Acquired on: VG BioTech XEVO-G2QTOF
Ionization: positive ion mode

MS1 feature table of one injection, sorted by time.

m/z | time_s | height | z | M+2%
773.466 | 608 | 4.0e2 | - | -
89.507 | 608 | 3.8e2 | - | -
497.284 | 608 | 6.5e2 | - | -
267.646 | 608 | 6.0e2 | - | -
525.798 | 608 | 7.9e2 | 2 | -
518.323 | 608 | 5.1e2 | - | -
772.961 | 608 | 4.9e2 | - | -
280.171 | 608 | 3.4e2 | - | -
552.258 | 608 | 3.6e2 | - | -
114.016 | 609 | 4.8e2 | - | -
296.126 | 609 | 4.3e2 | - | -
499.350 | 609 | 5.8e2 | - | -
161.096 | 609 | 4.1e2 | - | -
314.033 | 609 | 4.2e2 | - | -
276.635 | 609 | 3.5e2 | 2 | -
182.961 | 610 | 6.3e2 | - | -
91.506 | 610 | 5.7e2 | - | -
140.996 | 610 | 7.7e2 | - | -
297.643 | 610 | 5.0e2 | - | -
131.532 | 610 | 4.1e2 | - | -
399.248 | 610 | 8.1e2 | - | -
186.955 | 611 | 4.0e2 | - | -
99.514 | 611 | 5.6e2 | - | -
284.909 | 611 | 4.5e2 | - | -
195.992 | 611 | 4.8e2 | - | -
498.346 | 611 | 3.9e2 | - | -
141.960 | 611 | 3.9e2 | - | -
243.885 | 611 | 4.5e2 | - | -
726.395 | 612 | 4.5e2 | 1 | -
158.962 | 613 | 8.1e2 | 1 | -
256.917 | 613 | 3.4e2 | - | -
141.958 | 613 | 4.0e2 | - | -
203.127 | 613 | 4.0e2 | - | -
454.283 | 613 | 4.8e2 | - | -
130.057 | 614 | 4.6e2 | - | -
186.957 | 614 | 4.3e2 | - | -
102.128 | 614 | 4.2e2 | - | -
182.962 | 614 | 5.8e2 | 1 | -
300.075 | 614 | 6.5e2 | 1 | 31
171.148 | 614 | 4.2e2 | - | -
142.989 | 614 | 3.7e2 | - | -
195.993 | 614 | 3.7e2 | - | -
89.507 | 614 | 5.4e2 | - | -
284.912 | 614 | 6.0e2 | - | -
575.504 | 615 | 4.4e2 | - | -
142.991 | 615 | 3.9e2 | - | -
322.274 | 616 | 3.6e2 | - | -
156.994 | 616 | 3.9e2 | - | -
480.315 | 616 | 5.8e2 | - | -
91.504 | 616 | 8.4e2 | - | -
186.958 | 616 | 3.7e2 | - | -
174.957 | 616 | 3.9e2 | - | -
110.519 | 617 | 3.7e2 | - | -
142.991 | 617 | 3.5e2 | - | -
91.502 | 617 | 7.6e2 | - | -
89.507 | 617 | 4.8e2 | - | -
182.986 | 617 | 4.4e2 | - | -
90.501 | 617 | 6.6e2 | - | -
141.959 | 617 | 3.8e2 | - | -
115.963 | 617 | 3.4e2 | - | -
497.346 | 617 | 3.7e2 | - | -
178.991 | 618 | 4.5e2 | 1 | -
90.497 | 618 | 4.4e2 | - | -
99.513 | 618 | 4.5e2 | - | -
144.983 | 618 | 5.0e2 | - | -
186.957 | 618 | 3.8e2 | - | -
132.533 | 619 | 3.4e2 | - | -
156.991 | 619 | 5.0e2 | - | -
182.984 | 619 | 4.5e2 | - | -
186.961 | 619 | 3.4e2 | - | -
195.994 | 619 | 4.4e2 | - | -
89.505 | 619 | 4.1e2 | - | -
142.990 | 619 | 4.3e2 | - | -
575.504 | 619 | 4.6e2 | - | -
160.984 | 619 | 3.6e2 | - | -
110.522 | 619 | 3.4e2 | - | -
92.501 | 619 | 3.3e2 | - | -
91.506 | 620 | 6.1e2 | - | -
182.987 | 620 | 3.7e2 | - | -
114.017 | 620 | 4.3e2 | - | -
171.150 | 620 | 4.1e2 | - | -
186.956 | 620 | 4.1e2 | - | -
144.982 | 620 | 3.4e2 | - | -
496.343 | 621 | 5.3e2 | 1 | -
523.352 | 621 | 4.8e2 | - | -
523.361 | 621 | 4.9e2 | - | -
284.906 | 621 | 6.3e2 | - | -
150.027 | 621 | 4.4e2 | - | -
89.510 | 621 | 3.5e2 | - | -
178.992 | 621 | 4.6e2 | - | -
279.159 | 621 | 7.8e2 | - | -
522.351 | 621 | 7.6e2 | - | -
171.149 | 622 | 3.3e2 | - | -
301.138 | 622 | 4.8e2 | - | -
109.522 | 622 | 4.1e2 | - | -
496.346 | 622 | 4.6e2 | 1 | -
110.522 | 623 | 4.0e2 | - | -
114.018 | 623 | 3.7e2 | - | -
186.959 | 623 | 3.9e2 | - | -
182.989 | 623 | 3.8e2 | - | -
143.962 | 623 | 3.4e2 | - | -
496.338 | 625 | 4.6e2 | - | -
381.081 | 625 | 3.4e2 | - | -
205.088 | 625 | 5.2e2 | - | -
301.140 | 625 | 7.3e2 | - | -
286.907 | 625 | 3.7e2 | - | -
276.052 | 625 | 3.9e2 | - | -
284.911 | 626 | 6.6e2 | - | -
89.507 | 626 | 5.1e2 | - | -
182.985 | 626 | 4.0e2 | - | -
195.996 | 626 | 3.6e2 | - | -
144.983 | 626 | 3.6e2 | - | -
575.502 | 626 | 4.6e2 | - | -
279.156 | 626 | 3.7e2 | - | -
401.291 | 626 | 8.5e2 | - | -
174.958 | 626 | 3.4e2 | - | -
340.652 | 626 | 3.3e2 | - | -
339.657 | 626 | 5.2e2 | - | -
91.500 | 627 | 6.0e2 | - | -
186.958 | 627 | 3.7e2 | - | -
243.885 | 627 | 4.4e2 | - | -
401.287 | 628 | 5.3e2 | - | -
575.512 | 628 | 3.4e2 | - | -
109.523 | 628 | 3.5e2 | - | -
235.206 | 628 | 3.6e2 | - | -
182.959 | 629 | 3.7e2 | - | -
89.506 | 629 | 7.2e2 | - | -
286.908 | 629 | 3.4e2 | - | -
178.992 | 629 | 4.1e2 | - | -
171.150 | 629 | 3.8e2 | - | -
91.008 | 630 | 3.6e2 | - | -
91.507 | 630 | 4.7e2 | - | -
141.961 | 631 | 4.1e2 | - | -
109.523 | 631 | 3.4e2 | - | -
575.503 | 631 | 3.6e2 | - | -
89.508 | 631 | 5.6e2 | - | -
160.984 | 631 | 3.8e2 | - | -
142.991 | 632 | 4.0e2 | - | -
114.017 | 632 | 3.9e2 | - | -
182.962 | 632 | 6.4e2 | - | -
115.963 | 632 | 4.0e2 | - | -
110.521 | 633 | 3.4e2 | - | -
309.111 | 633 | 4.2e2 | - | -
256.917 | 633 | 4.1e2 | - | -
115.965 | 633 | 3.3e2 | - | -
284.912 | 633 | 8.3e2 | - | -
178.990 | 633 | 3.8e2 | - | -
99.513 | 634 | 5.7e2 | - | -
195.993 | 634 | 4.1e2 | - | -
575.502 | 634 | 4.0e2 | - | -
142.990 | 634 | 3.7e2 | - | -
102.128 | 634 | 8.4e2 | - | -
201.976 | 634 | 4.0e2 | - | -
114.018 | 634 | 3.4e2 | - | -
575.504 | 635 | 3.9e2 | - | -
251.197 | 635 | 4.3e2 | - | -
143.960 | 635 | 5.2e2 | - | -
156.992 | 635 | 3.8e2 | - | -
468.308 | 635 | 3.4e2 | - | -
284.908 | 636 | 5.3e2 | - | -
156.989 | 636 | 3.5e2 | - | -
174.958 | 636 | 4.0e2 | - | -
90.496 | 636 | 3.9e2 | - | -
109.522 | 637 | 3.8e2 | - | -
575.491 | 637 | 3.6e2 | - | -
171.150 | 637 | 4.8e2 | - | -
286.907 | 637 | 3.4e2 | - | -
182.961 | 637 | 7.7e2 | - | -
256.915 | 637 | 3.5e2 | - | -
702.400 | 637 | 6.6e2 | - | -
575.505 | 637 | 3.9e2 | - | -
174.957 | 638 | 4.7e2 | - | -
156.991 | 638 | 4.4e2 | - | -
114.016 | 638 | 4.1e2 | - | -
142.992 | 639 | 4.6e2 | - | -
91.009 | 639 | 3.4e2 | - | -
90.501 | 639 | 8.2e2 | - | -
114.019 | 639 | 5.1e2 | - | -
178.991 | 639 | 3.7e2 | - | -
228.232 | 639 | 5.4e2 | - | -
182.988 | 639 | 3.4e2 | - | -
102.130 | 640 | 5.6e2 | - | -
141.959 | 640 | 3.5e2 | - | -
577.516 | 640 | 3.3e2 | - | -
160.984 | 640 | 4.0e2 | - | -
182.962 | 640 | 7.4e2 | - | -
158.960 | 640 | 5.2e2 | - | -
131.534 | 641 | 5.9e2 | - | -
182.986 | 641 | 3.9e2 | - | -
243.884 | 641 | 3.4e2 | - | -
102.130 | 642 | 5.2e2 | - | -
195.994 | 642 | 3.5e2 | - | -
158.963 | 642 | 4.2e2 | - | -
284.910 | 642 | 5.8e2 | - | -
171.149 | 643 | 3.8e2 | - | -
279.091 | 643 | 4.1e2 | - | -
112.521 | 643 | 6.3e2 | - | -
243.211 | 644 | 4.0e2 | - | -
335.259 | 644 | 6.0e2 | - | -
112.520 | 644 | 8.3e2 | - | -
575.500 | 644 | 4.7e2 | - | -
354.274 | 644 | 6.4e2 | 1 | -
171.148 | 644 | 3.4e2 | - | -
171.151 | 645 | 4.3e2 | - | -
182.986 | 645 | 4.4e2 | - | -
195.993 | 645 | 4.2e2 | 1 | -
140.992 | 645 | 4.4e2 | - | -
182.963 | 645 | 3.8e2 | - | -
335.263 | 645 | 3.5e2 | - | -
91.504 | 645 | 6.6e2 | - | -
284.912 | 645 | 4.6e2 | - | -
110.521 | 645 | 3.9e2 | - | -
102.128 | 646 | 6.0e2 | - | -
113.014 | 646 | 4.3e2 | - | -
186.982 | 646 | 6.8e2 | - | -
158.961 | 646 | 5.7e2 | - | -
110.522 | 647 | 3.4e2 | - | -
89.508 | 647 | 5.1e2 | - | -
156.989 | 647 | 3.8e2 | - | -
575.513 | 647 | 3.7e2 | - | -
140.996 | 647 | 4.3e2 | - | -
116.071 | 647 | 3.9e2 | - | -
158.963 | 648 | 3.4e2 | - | -
171.152 | 648 | 3.6e2 | - | -
575.512 | 648 | 4.1e2 | - | -
110.521 | 649 | 3.4e2 | - | -
141.986 | 649 | 4.8e2 | - | -
158.961 | 649 | 4.0e2 | - | -
111.523 | 650 | 6.2e2 | - | -
279.098 | 650 | 3.4e2 | - | -
575.504 | 650 | 7.1e2 | - | -
335.256 | 651 | 5.2e2 | - | -
368.423 | 651 | 4.2e2 | - | -
144.983 | 651 | 3.8e2 | - | -
243.210 | 651 | 5.4e2 | - | -
309.207 | 651 | 3.5e2 | - | -
243.213 | 651 | 4.7e2 | - | -
269.174 | 651 | 3.6e2 | - | -
279.095 | 651 | 5.0e2 | - | -
262.225 | 651 | 4.2e2 | - | -
207.161 | 652 | 5.1e2 | - | -
279.094 | 652 | 4.7e2 | - | -
392.272 | 652 | 3.5e2 | - | -
251.188 | 652 | 3.4e2 | - | -
283.265 | 653 | 3.7e2 | - | -
214.090 | 653 | 3.4e2 | - | -
199.179 | 653 | 5.1e2 | - | -
575.499 | 653 | 4.2e2 | - | -
639.283 | 653 | 5.9e2 | - | -
338.270 | 653 | 3.8e2 | - | -
599.405 | 653 | 6.4e2 | - | -
575.508 | 653 | 6.0e2 | - | -
223.988 | 653 | 6.2e2 | - | -
391.282 | 653 | 4.0e2 | - | -
383.252 | 654 | 3.6e2 | - | -
393.283 | 654 | 3.4e2 | - | -
329.160 | 654 | 6.8e2 | 1 | -
633.419 | 654 | 4.7e2 | - | -
69.071 | 654 | 4.3e2 | - | -
617.423 | 654 | 4.0e2 | - | -
524.373 | 654 | 4.7e2 | - | -
317.208 | 654 | 4.1e2 | - | -
251.185 | 654 | 3.6e2 | - | -
638.447 | 654 | 5.2e2 | - | -
336.323 | 654 | 4.2e2 | - | -
273.097 | 654 | 5.2e2 | - | -
89.508 | 654 | 4.6e2 | - | -
279.091 | 654 | 6.9e2 | - | -
366.297 | 654 | 4.6e2 | - | -
182.964 | 654 | 3.4e2 | - | -
254.250 | 656 | 3.6e2 | - | -
617.413 | 656 | 3.5e2 | - | -
182.985 | 656 | 3.4e2 | - | -
113.109 | 656 | 4.4e2 | - | -
187.127 | 656 | 6.7e2 | - | -
279.160 | 656 | 4.8e2 | - | -
139.124 | 656 | 5.4e2 | - | -
228.197 | 656 | 4.9e2 | - | -
340.353 | 656 | 4.5e2 | - | -
339.344 | 656 | 5.2e2 | - | -
195.124 | 656 | 3.7e2 | - | -
526.432 | 656 | 5.1e2 | - | -
190.959 | 656 | 4.3e2 | - | -
688.516 | 656 | 4.0e2 | - | -
615.411 | 656 | 8.4e2 | - | -
377.325 | 656 | 7.1e2 | 1 | -
315.195 | 656 | 5.4e2 | - | -
283.254 | 656 | 3.5e2 | - | -
633.413 | 656 | 5.5e2 | - | -
299.202 | 657 | 4.0e2 | - | -
333.303 | 657 | 4.0e2 | - | -
209.191 | 657 | 3.7e2 | - | -
661.405 | 657 | 3.5e2 | - | -
354.287 | 657 | 5.1e2 | - | -
316.200 | 657 | 3.6e2 | - | -
600.408 | 657 | 3.5e2 | - | -
204.138 | 657 | 3.3e2 | - | -
421.352 | 657 | 5.6e2 | - | -
163.114 | 657 | 5.1e2 | - | -
267.175 | 657 | 3.8e2 | - | -
617.418 | 657 | 3.3e2 | - | -
283.265 | 657 | 6.5e2 | - | -
188.959 | 657 | 5.7e2 | - | -
422.385 | 657 | 4.9e2 | - | -
600.461 | 657 | 8.2e2 | - | -
435.282 | 657 | 4.9e2 | - | -
570.467 | 657 | 4.7e2 | - | -
251.182 | 657 | 4.5e2 | - | -
157.135 | 657 | 7.4e2 | - | -
102.092 | 657 | 5.6e2 | - | -
606.238 | 658 | 7.4e2 | - | -
187.126 | 658 | 6.9e2 | - | -
354.291 | 658 | 4.1e2 | - | -
394.363 | 658 | 4.0e2 | - | -
171.103 | 658 | 3.6e2 | - | -
190.957 | 658 | 7.5e2 | - | -
606.254 | 658 | 5.2e2 | - | -
658.514 | 658 | 4.8e2 | 1 | -
644.493 | 658 | 3.9e2 | - | -
251.187 | 658 | 6.8e2 | - | -
188.960 | 658 | 6.3e2 | - | -
391.284 | 658 | 5.2e2 | - | -
608.248 | 658 | 4.4e2 | - | -
465.374 | 658 | 4.4e2 | - | -
672.531 | 658 | 3.4e2 | - | -
600.474 | 658 | 6.7e2 | - | -
428.335 | 658 | 4.5e2 | - | -
261.222 | 658 | 3.7e2 | - | -
339.341 | 658 | 4.9e2 | - | -
281.248 | 658 | 3.5e2 | - | -
114.092 | 658 | 8.1e2 | - | -
199.187 | 658 | 3.7e2 | - | -
539.420 | 658 | 3.4e2 | - | -
133.085 | 659 | 5.6e2 | - | -
155.107 | 659 | 4.1e2 | - | -
175.149 | 659 | 4.0e2 | - | -
110.022 | 659 | 7.0e2 | - | -
136.022 | 659 | 5.6e2 | - | -
527.431 | 659 | 4.7e2 | - | -
198.185 | 659 | 7.5e2 | - | -
174.128 | 659 | 6.9e2 | - | -
157.131 | 659 | 4.9e2 | - | -
598.489 | 659 | 4.8e2 | - | -
170.153 | 659 | 4.6e2 | - | -
509.404 | 659 | 3.9e2 | - | -
193.157 | 659 | 3.7e2 | - | -
495.394 | 659 | 4.2e2 | - | -
200.202 | 659 | 3.8e2 | - | -
267.266 | 659 | 3.6e2 | - | -
99.091 | 659 | 3.6e2 | - | -
121.102 | 659 | 3.3e2 | - | -
184.170 | 659 | 7.9e2 | - | -
317.210 | 659 | 5.8e2 | - | -
633.419 | 659 | 5.5e2 | 1 | -
149.133 | 659 | 5.3e2 | - | -
109.102 | 659 | 4.5e2 | - | -
142.123 | 659 | 4.1e2 | - | -
133.082 | 659 | 3.8e2 | - | -
128.109 | 659 | 3.5e2 | - | -
195.137 | 659 | 6.0e2 | - | -
571.457 | 659 | 4.0e2 | - | -
237.149 | 659 | 3.7e2 | - | -
553.434 | 659 | 3.5e2 | - | -
407.259 | 659 | 6.9e2 | 1 | -
649.421 | 659 | 4.1e2 | - | -
607.246 | 659 | 4.0e2 | - | -
399.254 | 659 | 3.9e2 | - | -
436.300 | 659 | 3.6e2 | - | -
279.158 | 659 | 5.1e2 | - | -
316.203 | 659 | 4.5e2 | - | -
165.164 | 659 | 4.3e2 | - | -
584.470 | 659 | 3.6e2 | - | -
242.246 | 659 | 3.3e2 | - | -
125.060 | 659 | 6.9e2 | - | -
299.202 | 659 | 6.6e2 | - | -
495.388 | 659 | 5.6e2 | - | -
233.154 | 659 | 4.9e2 | - | -
383.255 | 659 | 4.9e2 | - | -
427.249 | 659 | 3.9e2 | - | -
434.284 | 659 | 3.5e2 | - | -
103.957 | 659 | 3.4e2 | - | -
251.047 | 660 | 8.0e2 | - | -
417.281 | 660 | 6.0e2 | 1 | -
316.199 | 660 | 5.3e2 | - | -
179.064 | 660 | 4.6e2 | - | -
279.154 | 660 | 3.9e2 | - | -
197.117 | 660 | 6.6e2 | - | -
527.440 | 660 | 4.6e2 | - | -
601.408 | 660 | 4.6e2 | - | -
157.134 | 660 | 4.6e2 | - | -
343.230 | 660 | 4.1e2 | - | -
399.259 | 660 | 4.0e2 | - | -
283.261 | 660 | 5.5e2 | - | -
237.152 | 660 | 4.8e2 | - | -
483.404 | 660 | 4.0e2 | - | -
249.153 | 660 | 3.8e2 | - | -
554.463 | 660 | 8.5e2 | - | -
113.108 | 660 | 5.5e2 | - | -
164.115 | 660 | 4.0e2 | - | -
511.441 | 660 | 3.8e2 | - | -
